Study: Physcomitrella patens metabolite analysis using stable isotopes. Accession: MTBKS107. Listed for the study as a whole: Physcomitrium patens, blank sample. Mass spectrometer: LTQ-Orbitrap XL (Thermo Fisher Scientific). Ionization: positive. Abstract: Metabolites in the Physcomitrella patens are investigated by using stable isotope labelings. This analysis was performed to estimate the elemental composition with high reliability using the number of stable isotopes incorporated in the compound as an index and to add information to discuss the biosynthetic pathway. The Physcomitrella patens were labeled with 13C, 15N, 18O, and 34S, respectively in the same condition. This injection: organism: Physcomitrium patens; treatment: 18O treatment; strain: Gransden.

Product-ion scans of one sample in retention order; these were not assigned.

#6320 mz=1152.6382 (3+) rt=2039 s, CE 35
459.093   122
1025.922   135
1027.172   83
1082.362   111
1083.346   162
1118.878   103
1140.108   200
1140.938   105
1167.465   99
1168.479   89
1223.572   95
1224.578   158
1281.339   135
1387.967   101
1388.749   103
1445.511   144
1446.285   141
1446.985   124
1479.963   104
1480.800   116
1481.609   131
1488.639   184
1489.531   999
1490.469   800
1491.472   345
1546.161   165
1547.112   140
1590.574   87

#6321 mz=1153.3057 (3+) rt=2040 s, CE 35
459.069   44
977.260   39
1025.526   37
1026.425   58
1082.411   44
1083.158   50
1083.835   42
1118.719   61
1125.208   30
1134.396   41
1140.682   322
1167.580   36
1168.506   38
1224.717   109
1281.579   79
1345.065   35
1388.032   37
1389.121   78
1437.736   32
1445.771   49
1446.812   195
1480.368   36
1481.349   215
1489.211   124
1490.362   999
1546.926   134
1589.945   41
1590.806   43

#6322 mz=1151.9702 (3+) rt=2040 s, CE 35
564.181   66
807.337   105
932.528   88
1025.636   111
1054.441   82
1081.948   68
1117.979   105
1118.652   118
1129.765   124
1130.937   219
1133.775   132
1134.987   169
1136.021   348
1139.877   775
1223.972   268
1263.180   83
1290.253   208
1387.669   130
1436.759   176
1445.584   315
1479.947   999
1488.798   882
1492.895   85
1536.547   180
1545.711   287
1588.877   70
1589.633   122
1640.818   73

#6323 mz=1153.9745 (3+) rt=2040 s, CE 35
459.162   62
1027.340   70
1083.243   98
1119.216   110
1120.075   53
1135.303   79
1141.254   442
1168.940   46
1224.397   58
1225.413   83
1226.194   55
1281.235   50
1281.896   55
1346.327   45
1389.483   97
1446.865   119
1447.582   143
1448.314   47
1481.519   110
1482.238   164
1482.894   97
1489.515   50
1490.479   612
1491.462   999
1546.574   44
1547.257   77
1548.032   134
1591.337   79

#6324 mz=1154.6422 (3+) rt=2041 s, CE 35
459.172   42
461.083   50
1027.888   59
1084.261   40
1126.299   53
1136.115   44
1141.384   81
1141.994   393
1225.060   74
1225.977   70
1226.975   55
1282.391   53
1283.234   44
1390.196   40
1390.835   42
1439.390   40
1447.478   72
1448.430   103
1481.750   87
1482.682   180
1483.341   143
1484.002   44
1490.350   61
1491.130   307
1492.204   999
1539.659   39
1548.225   64
1549.089   103

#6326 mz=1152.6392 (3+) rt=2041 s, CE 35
459.002   83
1026.023   82
1082.475   137
1083.398   101
1117.846   84
1118.846   98
1139.707   81
1140.440   170
1168.347   86
1224.271   247
1225.458   101
1281.140   87
1388.165   86
1388.948   85
1445.488   93
1446.163   124
1446.769   118
1480.054   92
1480.951   172
1481.853   84
1488.660   131
1489.546   999
1490.373   420
1491.063   577
1492.113   75
1545.590   83
1546.447   102
1547.227   104

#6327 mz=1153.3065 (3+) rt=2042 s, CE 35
458.935   41
1025.861   58
1026.917   71
1082.473   42
1083.367   88
1118.257   64
1119.227   51
1134.734   46
1140.602   301
1168.397   47
1224.003   70
1224.957   86
1281.077   57
1388.619   67
1389.391   51
1437.670   43
1445.609   39
1446.337   64
1446.982   95
1480.623   113
1481.411   132
1482.078   43
1489.121   136
1490.336   999
1545.840   41
1546.853   137
1589.681   37
1590.667   55

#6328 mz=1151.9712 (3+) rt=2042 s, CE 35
459.124   66
704.150   104
824.256   125
976.700   77
1016.846   230
1025.033   142
1048.135   88
1087.631   66
1102.950   94
1106.340   66
1119.204   152
1133.930   180
1134.747   137
1140.009   999
1140.876   127
1167.010   220
1344.833   87
1395.081   123
1431.862   66
1437.013   113
1479.721   337
1480.397   353
1481.092   138
1489.121   581
1489.966   281
1546.430   88
1588.855   93
1589.714   140

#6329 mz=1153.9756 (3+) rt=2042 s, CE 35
459.041   52
477.036   41
977.664   59
1026.689   46
1082.675   42
1083.776   79
1119.571   89
1126.182   66
1135.331   74
1141.279   372
1168.904   53
1224.988   78
1225.955   98
1281.318   41
1282.185   44
1346.064   58
1389.347   74
1390.180   83
1446.641   69
1447.637   165
1481.926   168
1482.777   118
1489.708   100
1490.464   270
1491.383   999
1492.636   64
1547.724   186
1590.977   47

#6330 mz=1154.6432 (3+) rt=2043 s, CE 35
1027.148   82
1061.770   72
1083.649   120
1084.363   58
1085.056   58
1120.259   80
1135.949   98
1141.919   619
1169.374   62
1221.500   62
1224.902   89
1225.849   117
1227.267   61
1389.523   72
1390.328   69
1391.183   66
1439.441   68
1447.795   76
1448.674   116
1481.962   95
1482.915   329
1483.712   172
1490.785   247
1491.601   479
1492.389   999
1548.029   158
1549.002   92
1592.985   73

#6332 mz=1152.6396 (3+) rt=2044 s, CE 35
459.108   90
932.815   78
976.876   83
1025.957   106
1082.375   102
1083.410   115
1118.315   117
1139.633   80
1140.464   165
1167.339   88
1223.967   134
1224.823   148
1225.833   85
1280.877   142
1282.015   80
1388.087   82
1388.968   143
1445.626   142
1446.281   82
1446.995   142
1481.241   123
1489.076   716
1489.995   999
1491.048   594
1545.561   89
1546.589   155
1547.427   82
1589.699   105

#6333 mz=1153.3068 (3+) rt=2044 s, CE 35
458.980   76
476.971   44
1025.834   71
1026.828   61
1082.463   76
1083.468   108
1118.019   49
1118.921   76
1132.024   44
1134.731   51
1140.645   415
1167.852   70
1224.375   107
1225.281   111
1280.860   52
1281.793   87
1345.702   47
1389.104   109
1446.719   321
1480.723   142
1481.529   221
1489.327   195
1490.178   999
1490.993   317
1546.036   76
1546.788   141
1547.572   53
1590.665   95

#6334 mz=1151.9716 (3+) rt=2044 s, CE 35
459.264   72
1007.467   75
1025.599   78
1082.008   61
1082.860   57
1117.457   109
1130.816   95
1133.964   147
1135.044   88
1135.714   58
1139.754   462
1223.829   91
1280.287   149
1280.923   62
1290.264   105
1344.535   120
1387.986   163
1436.783   63
1445.496   224
1479.938   545
1488.768   999
1489.453   263
1490.274   58
1491.135   90
1545.363   145
1546.080   54
1580.541   73
1588.848   152

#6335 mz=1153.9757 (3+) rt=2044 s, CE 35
459.122   81
1026.861   65
1027.713   59
1082.848   62
1083.534   68
1084.236   72
1119.414   79
1120.151   74
1135.022   61
1141.319   506
1224.732   78
1225.512   108
1226.377   80
1282.049   84
1389.271   143
1390.435   120
1438.552   69
1446.163   78
1447.167   188
1448.108   80
1481.426   173
1482.157   148
1482.831   83
1490.474   716
1491.485   999
1547.307   68
1548.023   156
1591.641   77

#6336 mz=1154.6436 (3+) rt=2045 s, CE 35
978.270   70
1083.877   119
1084.678   69
1095.599   67
1119.783   110
1120.883   138
1126.609   88
1136.039   100
1142.259   613
1169.116   77
1169.864   72
1225.888   107
1227.469   70
1282.139   101
1390.883   179
1439.501   80
1448.193   242
1449.272   85
1482.204   189
1483.214   381
1484.238   189
1491.045   518
1491.820   494
1492.656   999
1547.803   88
1548.562   153
1549.278   93
1592.140   92

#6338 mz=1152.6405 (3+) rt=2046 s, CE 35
459.058   67
477.080   51
1026.654   54
1082.377   94
1083.083   60
1083.761   54
1118.129   104
1119.292   65
1135.126   61
1139.885   76
1140.927   108
1223.704   62
1224.550   79
1225.404   68
1280.874   71
1388.024   51
1389.039   83
1389.908   60
1445.389   57
1446.000   77
1446.823   147
1480.569   100
1481.511   120
1489.090   427
1490.300   999
1491.610   160
1546.217   89
1547.136   117

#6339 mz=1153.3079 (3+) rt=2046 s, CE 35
459.046   68
933.400   45
976.313   56
1026.033   51
1026.935   77
1082.536   63
1083.348   98
1118.940   148
1125.219   52
1134.650   46
1140.440   299
1141.084   122
1168.410   51
1224.156   56
1225.017   99
1280.791   61
1281.615   59
1389.195   100
1437.422   57
1445.999   85
1446.941   163
1481.029   223
1481.997   84
1489.261   188
1490.179   999
1491.000   320
1546.624   204
1590.291   61

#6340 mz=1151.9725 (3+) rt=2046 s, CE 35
897.106   74
932.538   75
976.268   114
1007.810   56
1025.399   268
1026.009   73
1082.314   81
1117.790   58
1118.746   106
1134.163   118
1136.167   60
1139.708   486
1167.371   100
1219.532   59
1223.857   194
1280.481   253
1387.796   122
1403.017   81
1436.391   183
1445.417   144
1479.967   483
1480.676   52
1488.812   999
1489.852   139
1490.577   76
1537.291   59
1545.340   219
1579.551   57

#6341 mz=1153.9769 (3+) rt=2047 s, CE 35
458.982   103
1026.771   121
1027.969   76
1083.159   83
1083.809   77
1118.945   68
1119.819   124
1125.828   99
1135.414   97
1141.384   619
1224.863   128
1225.756   181
1281.988   129
1345.615   97
1389.371   123
1390.517   127
1446.123   92
1447.020   113
1448.001   198
1481.501   209
1482.383   282
1489.624   98
1490.505   737
1491.228   999
1491.879   387
1546.631   72
1547.740   253
1591.549   109

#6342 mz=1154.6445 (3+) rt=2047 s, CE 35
458.995   64
934.225   65
1026.983   78
1083.297   71
1084.226   76
1118.797   61
1119.989   130
1141.809   391
1142.526   117
1169.557   63
1225.674   81
1226.339   108
1227.007   64
1282.485   87
1390.200   147
1391.171   70
1447.677   118
1448.635   163
1482.041   180
1483.084   284
1483.862   59
1490.058   103
1490.732   158
1491.656   999
1492.509   773
1547.733   88
1548.769   110
1592.006   87

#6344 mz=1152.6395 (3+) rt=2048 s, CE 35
459.135   73
1007.346   68
1025.814   74
1082.438   85
1083.344   62
1118.104   111
1134.319   54
1140.137   175
1141.084   55
1224.024   101
1225.088   132
1280.534   67
1281.312   54
1388.621   68
1390.243   62
1445.633   111
1446.322   58
1446.927   142
1447.676   64
1480.696   105
1481.618   124
1489.064   495
1489.759   304
1490.667   999
1545.731   77
1547.258   156
1589.389   59
1590.578   58

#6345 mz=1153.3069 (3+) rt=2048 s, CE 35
459.059   36
933.107   27
977.242   38
1025.880   45
1026.878   72
1082.416   55
1083.299   54
1118.044   33
1118.933   72
1140.671   336
1167.845   37
1168.583   31
1223.984   44
1224.596   38
1225.259   73
1281.181   60
1281.986   30
1388.426   26
1389.259   76
1445.793   55
1446.490   95
1447.120   79
1481.196   149
1481.999   58
1488.913   39
1490.286   999
1546.817   158
1590.388   39

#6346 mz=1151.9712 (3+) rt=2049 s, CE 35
441.152   61
911.404   62
1007.248   57
1025.484   63
1082.296   99
1117.504   83
1120.148   56
1124.237   82
1125.308   122
1133.812   69
1134.776   81
1139.567   414
1163.005   74
1167.131   113
1223.692   191
1224.348   85
1290.417   72
1344.162   105
1378.919   79
1387.786   148
1436.427   138
1437.303   90
1445.226   304
1479.870   246
1480.714   140
1488.837   999
1536.495   203
1545.337   278

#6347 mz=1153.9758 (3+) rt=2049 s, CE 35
459.071   87
1026.853   108
1083.212   125
1084.325   108
1119.060   105
1125.897   60
1140.824   117
1141.468   384
1168.865   79
1224.607   126
1225.509   139
1281.491   104
1282.397   94
1346.697   68
1388.921   80
1389.885   112
1446.783   98
1447.671   205
1481.143   81
1481.857   160
1482.495   174
1489.648   128
1490.655   799
1491.523   999
1546.898   69
1547.503   107
1548.195   112
1591.655   62

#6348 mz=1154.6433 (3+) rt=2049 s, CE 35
978.843   63
1026.569   80
1027.615   70
1083.776   101
1084.780   119
1119.680   89
1120.472   63
1126.261   86
1132.999   79
1141.815   447
1142.542   95
1169.525   65
1225.754   134
1226.706   106
1282.351   89
1390.044   61
1391.025   101
1447.279   169
1448.092   60
1448.757   156
1482.258   242
1483.131   301
1490.565   188
1491.550   999
1492.464   904
1547.927   218
1549.005   207
1592.431   109

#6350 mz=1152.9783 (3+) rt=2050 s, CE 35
459.067   133
477.096   81
1026.712   78
1082.390   123
1083.256   112
1117.895   131
1118.813   114
1119.944   100
1139.865   98
1140.839   201
1224.000   109
1224.865   157
1281.005   102
1389.132   164
1445.886   111
1446.712   179
1447.563   88
1480.307   204
1481.401   129
1482.213   113
1489.104   689
1490.161   999
1491.015   540
1491.751   384
1546.116   181
1547.210   176
1548.096   76
1590.224   114

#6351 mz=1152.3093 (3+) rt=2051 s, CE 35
459.123   71
976.244   68
1025.806   61
1053.927   63
1082.620   212
1118.423   184
1119.732   57
1124.537   54
1134.245   62
1140.126   641
1223.913   135
1280.349   63
1281.027   107
1290.183   64
1291.208   55
1387.993   128
1388.764   88
1446.133   220
1480.104   365
1480.914   347
1488.500   116
1489.216   999
1489.864   886
1491.059   77
1502.295   56
1545.691   155
1546.429   105
1589.356   82

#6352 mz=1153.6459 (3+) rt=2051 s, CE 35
459.003   38
977.330   41
1026.575   40
1027.677   45
1082.558   44
1083.621   68
1118.495   41
1119.420   70
1135.367   29
1141.037   263
1168.428   30
1224.945   83
1225.949   53
1282.090   49
1389.279   33
1390.070   40
1446.262   58
1446.869   28
1447.532   96
1480.803   28
1481.622   123
1482.375   44
1489.056   32
1490.610   999
1492.369   41
1547.145   71
1547.887   39
1591.008   62

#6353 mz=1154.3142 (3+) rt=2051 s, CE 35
459.140   71
934.405   69
1026.691   64
1083.542   111
1084.545   84
1119.175   120
1120.250   123
1126.277   72
1135.636   89
1141.632   764
1224.947   118
1225.875   102
1282.249   68
1390.190   66
1390.801   88
1447.365   146
1448.429   196
1481.493   178
1482.256   175
1483.010   349
1490.538   421
1491.291   530
1491.989   999
1493.413   75
1547.231   116
1548.022   77
1548.685   121
1592.004   80

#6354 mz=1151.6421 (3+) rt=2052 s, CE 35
346.009   112
459.189   106
658.876   125
976.115   227
1025.872   113
1060.048   90
1082.380   139
1093.531   84
1117.630   171
1118.502   168
1132.230   265
1133.537   307
1134.541   291
1139.535   872
1223.547   257
1224.429   98
1280.385   222
1290.170   215
1365.120   89
1436.288   166
1437.087   135
1445.290   182
1446.402   153
1479.761   215
1480.434   503
1488.917   999
1545.533   367
1589.045   201

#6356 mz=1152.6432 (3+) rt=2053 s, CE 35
459.110   79
976.464   72
1025.853   65
1026.719   65
1082.245   63
1083.160   101
1118.641   96
1119.918   68
1139.923   127
1140.707   93
1224.498   146
1225.429   81
1280.614   61
1281.491   62
1388.008   68
1388.949   97
1445.761   155
1446.770   105
1480.079   70
1481.058   100
1481.962   92
1489.563   999
1490.691   467
1491.555   177
1545.747   118
1546.671   64
1547.487   89
1590.167   81

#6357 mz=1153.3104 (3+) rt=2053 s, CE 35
459.219   56
977.372   54
1026.556   59
1060.481   49
1082.455   63
1083.240   85
1118.952   73
1125.225   44
1134.649   52
1140.678   316
1224.568   79
1225.276   89
1281.153   63
1281.993   57
1345.073   50
1388.484   57
1389.472   106
1437.367   45
1446.503   185
1447.357   68
1480.590   127
1481.578   203
1489.109   90
1490.047   999
1490.954   356
1546.403   126
1547.136   87
1590.698   55

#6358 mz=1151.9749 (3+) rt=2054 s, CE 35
458.933   94
932.655   88
1007.068   82
1025.743   97
1082.146   122
1117.693   161
1124.179   120
1133.607   95
1139.786   405
1167.154   84
1219.231   61
1223.766   195
1280.075   205
1290.300   59
1344.422   132
1387.813   164
1436.376   66
1445.271   364
1446.095   74
1479.760   204
1480.435   189
1488.775   999
1489.402   643
1490.380   95
1537.037   66
1545.537   286
1588.838   115
1589.764   54

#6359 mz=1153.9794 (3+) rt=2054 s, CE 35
459.125   96
1026.774   115
1027.823   63
1083.371   142
1084.383   75
1119.074   92
1119.897   160
1135.263   88
1140.646   117
1141.383   548
1168.797   93
1224.552   90
1225.446   122
1281.373   79
1345.777   70
1389.274   116
1390.179   90
1446.552   141
1447.614   206
1481.700   266
1482.596   255
1489.650   167
1490.591   940
1491.531   999
1492.848   76
1546.984   68
1547.707   147
1548.464   91

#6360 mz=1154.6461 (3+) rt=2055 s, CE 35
1028.275   78
1062.035   72
1084.134   131
1085.075   69
1119.886   103
1126.755   79
1136.120   81
1141.393   90
1142.054   424
1224.996   67
1225.896   138
1282.565   82
1389.502   71
1390.194   94
1391.234   145
1439.056   75
1447.131   96
1447.964   125
1448.735   173
1482.657   301
1483.643   154
1490.536   155
1491.468   905
1492.454   999
1539.045   78
1547.643   82
1548.616   196
1549.335   77

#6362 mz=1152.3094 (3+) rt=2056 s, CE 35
459.051   110
1007.530   76
1025.863   110
1082.286   152
1083.173   128
1117.859   90
1118.862   123
1133.926   75
1140.070   234
1141.041   70
1223.971   151
1224.981   140
1280.588   133
1345.159   84
1387.915   115
1388.997   175
1445.516   154
1446.396   207
1480.363   113
1481.205   181
1489.144   674
1489.822   560
1490.711   999
1545.764   117
1546.581   110
1547.308   87
1589.801   125
1590.956   82

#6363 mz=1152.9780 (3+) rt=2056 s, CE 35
459.069   40
976.934   39
1007.446   38
1025.938   65
1026.688   44
1082.336   38
1083.196   68
1117.927   52
1119.035   55
1140.350   307
1168.235   40
1224.163   76
1224.969   59
1280.507   43
1281.382   45
1290.281   40
1387.995   36
1388.972   67
1445.553   76
1446.570   116
1480.446   80
1481.268   152
1488.810   69
1489.933   999
1546.228   96
1546.842   63
1589.628   59
1590.613   43

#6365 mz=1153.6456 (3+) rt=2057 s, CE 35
459.134   60
1026.809   62
1027.478   47
1082.525   53
1083.333   92
1084.421   54
1118.838   71
1119.954   80
1134.764   61
1140.760   195
1141.473   138
1168.349   54
1169.389   42
1224.440   76
1225.318   119
1281.391   40
1292.339   45
1389.157   71
1389.954   57
1446.961   179
1447.891   40
1481.532   120
1482.371   101
1489.694   134
1490.546   999
1491.351   255
1492.320   43
1547.330   124

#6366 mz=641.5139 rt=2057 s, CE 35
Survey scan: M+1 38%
269.304   32
285.336   55
287.215   92
335.345   28
337.399   142
339.340   69
353.359   26
359.375   33
361.358   45
381.237   30
459.425   29
461.426   34
463.326   26
465.406   29
503.343   51
511.501   28
515.449   38
529.428   40
531.504   74
543.431   58
549.539   403
557.495   77
567.492   108
585.492   27
605.533   62
609.095   55
622.961   74
623.602   999

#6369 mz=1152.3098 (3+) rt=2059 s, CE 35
459.190   65
477.038   65
932.603   103
1007.267   160
1025.570   126
1082.166   188
1082.989   74
1117.565   122
1118.317   102
1133.699   79
1139.883   398
1167.293   91
1219.293   83
1223.913   286
1280.240   111
1290.311   95
1387.801   186
1388.544   107
1436.629   59
1445.612   116
1479.633   74
1480.400   367
1488.816   999
1489.568   671
1490.867   68
1545.955   209
1588.851   62
1589.679   79

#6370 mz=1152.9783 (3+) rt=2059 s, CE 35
459.072   50
477.063   50
932.926   43
976.512   47
1025.708   55
1026.525   37
1060.487   39
1082.393   75
1083.127   69
1117.633   47
1118.521   61
1134.369   50
1140.258   254
1224.037   120
1224.946   82
1281.111   58
1388.563   94
1389.255   42
1437.214   42
1446.260   172
1480.364   149
1481.369   75
1488.683   65
1489.841   999
1491.391   58
1545.813   82
1546.635   96
1590.337   57

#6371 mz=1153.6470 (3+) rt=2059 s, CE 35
459.098   50
477.018   58
977.429   39
1026.165   41
1027.744   45
1082.846   77
1083.737   67
1118.447   68
1119.510   75
1134.770   63
1140.920   363
1168.658   41
1224.872   101
1225.719   83
1281.011   49
1345.271   47
1388.934   81
1389.801   72
1446.495   116
1447.374   85
1481.378   63
1481.993   161
1489.257   86
1490.484   999
1491.432   258
1546.947   162
1590.511   39
1591.154   56

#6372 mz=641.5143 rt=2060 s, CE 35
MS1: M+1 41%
267.265   39
269.325   26
285.344   46
287.328   129
337.236   177
339.388   32
361.308   32
369.236   28
397.351   28
445.363   36
451.454   29
465.348   47
471.244   29
475.371   25
477.466   26
515.243   25
529.537   41
531.503   103
539.479   31
543.488   51
549.548   419
557.461   92
567.424   105
571.264   25
605.465   75
609.214   33
613.301   37
623.422   999

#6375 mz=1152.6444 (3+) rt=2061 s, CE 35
459.169   118
932.807   63
1007.244   76
1025.541   55
1026.287   91
1082.093   76
1082.905   90
1118.322   108
1134.378   83
1140.156   393
1167.377   82
1219.338   54
1223.730   159
1224.424   160
1280.959   56
1387.966   112
1388.682   131
1389.561   56
1445.424   97
1446.070   255
1446.894   59
1479.969   89
1480.666   235
1481.753   75
1489.186   999
1489.960   619
1545.982   339
1589.790   71

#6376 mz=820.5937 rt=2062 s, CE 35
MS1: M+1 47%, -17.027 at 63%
337.265   634
375.246   79
434.200   56
461.496   71
499.298   70
512.441   46
557.722   52
570.423   42
592.276   90
600.127   61
608.385   65
623.565   108
626.286   68
636.574   52
641.498   999
650.472   43
712.214   47
739.600   47
758.377   112
761.569   44
766.278   105
776.073   57
784.549   167
785.507   121
788.211   119
802.255   477
803.224   44
811.532   56

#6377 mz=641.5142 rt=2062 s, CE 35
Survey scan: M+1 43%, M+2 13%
269.162   44
281.270   22
285.234   44
287.312   69
337.333   141
339.247   47
359.375   35
361.434   38
385.384   26
419.136   24
465.561   48
473.428   25
475.293   37
489.387   29
491.401   29
503.372   27
511.442   23
529.563   48
531.430   115
543.468   51
549.467   364
557.452   43
567.348   105
585.467   43
605.432   51
609.081   24
613.436   39
623.442   999

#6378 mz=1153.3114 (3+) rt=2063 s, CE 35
459.098   112
933.500   123
1026.219   175
1027.339   101
1082.423   109
1083.355   146
1118.271   140
1119.206   168
1125.531   117
1134.553   181
1140.575   577
1141.360   174
1224.156   105
1224.968   211
1281.482   142
1345.812   98
1388.627   127
1389.459   122
1446.237   306
1447.096   177
1481.154   364
1482.094   161
1489.603   999
1490.251   613
1490.852   971
1546.799   479
1547.481   131
1590.233   118

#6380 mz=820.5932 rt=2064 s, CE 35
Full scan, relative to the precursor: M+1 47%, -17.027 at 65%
287.334   24
337.393   446
339.292   20
361.372   48
549.411   29
623.514   156
641.408   999
782.988   21
785.438   71
801.328   63
802.514   54
803.233   35

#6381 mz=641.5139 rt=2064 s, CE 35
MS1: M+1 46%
257.286   30
269.307   51
285.328   65
287.269   103
337.322   126
339.222   38
343.365   29
359.308   32
361.362   45
423.287   27
433.340   27
465.565   29
473.402   34
475.409   42
487.380   33
489.560   32
499.243   29
503.444   32
515.531   36
529.490   60
531.419   93
543.332   43
549.476   376
557.453   53
567.395   78
605.523   63
621.213   27
623.470   999

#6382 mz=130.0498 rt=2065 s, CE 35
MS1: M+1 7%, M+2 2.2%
74.074   21
83.998   999
102.033   37
112.026   26
113.008   23

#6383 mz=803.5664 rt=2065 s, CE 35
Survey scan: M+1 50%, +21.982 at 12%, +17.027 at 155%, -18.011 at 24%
337.271   126
403.489   102
460.108   66
473.190   47
502.956   54
615.546   45
632.389   49
639.242   49
640.152   57
641.464   789
661.262   49
662.592   44
683.524   95
686.799   57
707.292   46
725.553   73
729.965   48
735.320   100
744.554   50
749.423   55
759.083   110
760.681   48
767.533   256
771.223   53
775.779   65
782.924   103
785.237   999
793.566   54
